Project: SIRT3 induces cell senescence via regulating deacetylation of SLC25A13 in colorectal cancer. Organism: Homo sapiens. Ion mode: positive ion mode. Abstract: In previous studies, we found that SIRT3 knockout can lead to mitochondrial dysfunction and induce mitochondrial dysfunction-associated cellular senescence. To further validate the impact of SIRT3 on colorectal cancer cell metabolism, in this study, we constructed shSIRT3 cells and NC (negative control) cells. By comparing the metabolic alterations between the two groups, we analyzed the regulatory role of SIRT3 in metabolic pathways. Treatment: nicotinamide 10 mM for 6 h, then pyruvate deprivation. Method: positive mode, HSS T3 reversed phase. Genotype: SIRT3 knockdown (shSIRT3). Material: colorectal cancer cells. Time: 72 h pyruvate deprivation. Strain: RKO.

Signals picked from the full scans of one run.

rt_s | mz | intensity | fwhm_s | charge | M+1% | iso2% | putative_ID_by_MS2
762 | 104.1069 | 1.1e7 | 6 | 1 | 5 | - | C5H14NO+
762 | 182.9843 | 7.8e6 | 5 | - | - | - |
762 | 98.5120 | 6.5e6 | 6 | - | - | - |
765 | 147.0909 | 8.3e7 | 5 | - | - | - | C9H11N2+
765 | 298.3088 | 8.0e6 | 8 | 1 | 23 | 2 | C19H40NO+
767 | 122.0960 | 2.2e7 | 43 | - | - | - | C8H12N+
769 | 303.2301 | 1.0e7 | 5 | 1 | 22 | - |
773 | 108.0806 | 9.2e6 | 19 | - | - | - | C7H10N+
778 | 280.2619 | 7.6e7 | 5 | 1 | 19 | 2 |
779 | 147.0909 | 8.8e7 | 15 | - | - | - | C9H11N2+
780 | 336.3241 | 2.2e7 | 5 | 1 | 24 | 3 |
780 | 136.1115 | 7.7e6 | 15 | - | - | - | C9H14N+
780 | 372.2909 | 7.1e6 | 58 | 1 | 27 | 5 | C21H42NO2S+
781 | 329.2456 | 1.6e7 | 4 | 1 | 22 | - | C22H33O2+
781 | 310.3086 | 1.0e7 | 6 | 1 | 22 | 3 |
785 | 124.0865 | 6.5e7 | 55 | 1 | 6 | - |
785 | 108.0806 | 9.1e6 | 11 | - | - | - | C7H10N+
787 | 136.1115 | 7.5e6 | 18 | - | - | - | C9H14N+
789 | 122.0961 | 2.4e7 | 30 | 1 | 9 | - | C8H12N+
789 | 300.2880 | 1.1e7 | 5 | 1 | 18 | - |
791 | 305.2457 | 1.3e7 | 5 | 1 | 22 | - |
792 | 338.3232 | 6.6e6 | 10 | 1 | 17 | - |
793 | 726.5001 | 8.2e6 | 7 | 1 | 40 | - | C38H74NNaO8P+
795 | 338.3398 | 9.1e8 | 10 | 1 | 24 | 3 |
796 | 336.3242 | 2.5e7 | 6 | 1 | 27 | - |
796 | 326.3035 | 1.6e7 | 5 | 1 | 21 | 3 |
796 | 321.3134 | 9.3e6 | 9 | 1 | 25 | 2 | C22H41O+
796 | 144.9814 | 8.3e6 | 17 | 1 | 7 | 49 |
796 | 316.2287 | 7.5e6 | 8 | 1 | 15 | 7 | C17H34NO2S+
796 | 366.3710 | 6.8e6 | 15 | 1 | 26 | - |
797 | 481.3108 | 1.1e7 | 4 | 1 | 23 | - |
798 | 147.0909 | 8.4e7 | 18 | - | - | - | C9H11N2+
798 | 282.2200 | 1.4e7 | 4 | 1 | 23 | - |
802 | 782.5624 | 4.5e7 | 5 | 1 | 46 | - | C42H82NNaO8P+
802 | 754.5313 | 2.4e7 | 6 | 1 | 44 | - |
802 | 808.5779 | 2.2e7 | 6 | 1 | 48 | 13 |
802 | 780.5468 | 1.3e7 | 6 | - | - | - | C42H80NO8P [M+Na]+
802 | 752.5157 | 1.2e7 | 5 | 1 | 39 | - |
802 | 756.5475 | 1.1e7 | 6 | - | - | - |
802 | 726.5003 | 8.8e6 | 6 | 1 | 44 | - |
